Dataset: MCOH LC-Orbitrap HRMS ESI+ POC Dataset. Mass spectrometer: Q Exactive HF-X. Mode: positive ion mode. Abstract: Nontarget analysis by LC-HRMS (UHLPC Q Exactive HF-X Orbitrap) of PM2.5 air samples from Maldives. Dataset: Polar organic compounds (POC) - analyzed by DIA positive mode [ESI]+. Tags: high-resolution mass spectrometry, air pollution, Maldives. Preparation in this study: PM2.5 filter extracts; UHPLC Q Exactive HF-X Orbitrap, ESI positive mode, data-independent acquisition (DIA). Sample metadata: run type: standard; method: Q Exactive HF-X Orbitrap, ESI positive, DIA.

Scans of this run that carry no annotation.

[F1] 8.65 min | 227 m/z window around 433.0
55.0546:93
56.0580:4
57.0702:6
59.0607:2
81.0773:2
82.0726:15
83.0567:10
83.0931:33
84.0876:3
98.0999:7
100.0792:12
100.1155:100
101.1178:7
110.0602:4
111.0442:15
112.0757:3
126.0914:4
182.1542:18
209.1652:2
210.1489:6
210.5174:2
336.2281:3

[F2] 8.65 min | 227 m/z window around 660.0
55.0546:10
70.0653:4
73.0285:4
83.0932:15
87.0501:6
89.0659:16
100.0793:3
100.1156:46
101.1179:3
111.0443:5
128.0708:4
133.0861:7
175.1233:3
177.1124:5
182.1544:14
182.1906:100
183.1941:14
209.1652:4
210.1493:6
453.3440:19
454.3472:5
569.4758:8

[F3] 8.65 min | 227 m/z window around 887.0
70.0654:22
73.0286:14
86.1034:18
87.0502:45
89.0659:100
99.0477:20
100.1157:44
111.0443:22
128.0709:14
133.0862:26
142.9388:15
164.9211:22
182.1544:17
209.1653:38
210.1493:95
453.3440:42
763.4363:16
770.4752:22
780.4602:41
781.4644:16
846.5688:19
847.5607:20

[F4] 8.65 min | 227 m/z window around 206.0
51.0233:6
53.0390:9
55.0546:27
65.0388:14
67.0544:7
77.0410:6
79.0591:12
81.0773:9
83.0931:19
89.0447:7
91.0595:23
93.0742:6
95.0536:14
95.0899:5
100.1156:100
101.1179:6
105.0712:9
107.0868:9
115.0544:11
160.0759:6
161.0598:6
182.1906:11

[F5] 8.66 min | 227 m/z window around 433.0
55.0546:98
56.0579:5
57.0702:5
59.0607:3
81.0773:3
82.0726:15
83.0567:10
83.0931:32
84.0876:3
98.0999:7
100.0792:13
100.1156:100
101.1179:7
110.0602:5
111.0442:14
112.0758:3
126.0915:4
182.1541:20
183.1575:2
209.1651:3
210.1491:5
336.2279:3

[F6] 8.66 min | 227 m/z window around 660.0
55.0546:10
70.0653:4
83.0932:14
87.0502:5
89.0659:15
100.1156:47
101.1179:3
111.0443:5
114.0916:3
128.0708:4
133.0861:7
175.1234:3
177.1124:5
182.1544:14
182.1906:100
183.1940:13
209.1652:4
210.1492:7
453.3440:22
454.3472:6
569.4758:8
599.4022:3

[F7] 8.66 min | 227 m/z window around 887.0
70.0653:22
86.1035:18
87.0502:45
89.0659:100
99.0477:19
100.1157:40
111.0443:21
112.8959:19
133.0861:28
164.9210:21
182.1543:17
209.1653:44
210.1493:92
228.1600:16
453.3444:49
763.4327:18
770.4763:16
780.4601:46
781.4636:20
824.5838:16
846.5696:29
847.5595:25

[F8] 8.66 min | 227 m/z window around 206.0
51.0233:5
53.0390:7
55.0546:28
65.0388:14
67.0544:7
77.0410:7
79.0591:11
81.0773:8
83.0931:18
89.0447:6
91.0595:24
93.0742:7
95.0536:14
100.1156:100
101.1178:6
105.0712:8
107.0869:9
115.0544:11
146.0602:6
160.0758:7
161.0598:5
182.1905:9

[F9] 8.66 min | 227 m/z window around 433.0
55.0546:96
56.0580:4
57.0702:5
67.0544:3
81.0773:2
82.0727:15
83.0568:10
83.0931:32
84.0877:2
84.0957:2
98.0999:6
100.0792:12
100.1156:100
101.1179:7
110.0602:4
111.0442:15
112.0759:3
126.0915:4
182.1542:19
209.1651:3
210.1492:5
336.2279:3

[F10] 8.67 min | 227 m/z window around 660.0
55.0546:10
70.0653:4
83.0932:15
87.0502:5
89.0659:14
100.1156:51
101.1179:3
111.0443:6
114.0916:5
128.0708:4
133.0861:7
175.1233:4
177.1125:4
182.1545:16
182.1907:100
183.1941:14
209.1653:5
210.1493:8
453.3441:20
454.3473:6
569.4760:8
570.4797:3

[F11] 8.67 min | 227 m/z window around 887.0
70.0653:20
86.1034:16
87.0502:36
89.0660:80
99.0477:14
100.1157:46
111.0443:20
128.0709:14
133.0862:23
164.9211:25
182.1544:17
209.1653:41
210.1493:100
211.1530:13
228.1598:17
453.3439:38
770.4746:15
780.4601:38
781.4639:16
824.5881:19
846.5692:39
847.5643:29

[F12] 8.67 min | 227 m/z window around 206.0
51.0233:6
53.0390:8
55.0546:25
65.0388:13
67.0544:8
77.0410:6
79.0591:11
81.0773:9
83.0931:17
89.0447:6
91.0595:22
93.0742:7
95.0536:12
100.1156:100
101.1179:6
105.0712:7
107.0869:10
115.0544:9
146.0602:6
160.0759:7
161.0598:5
182.1906:8
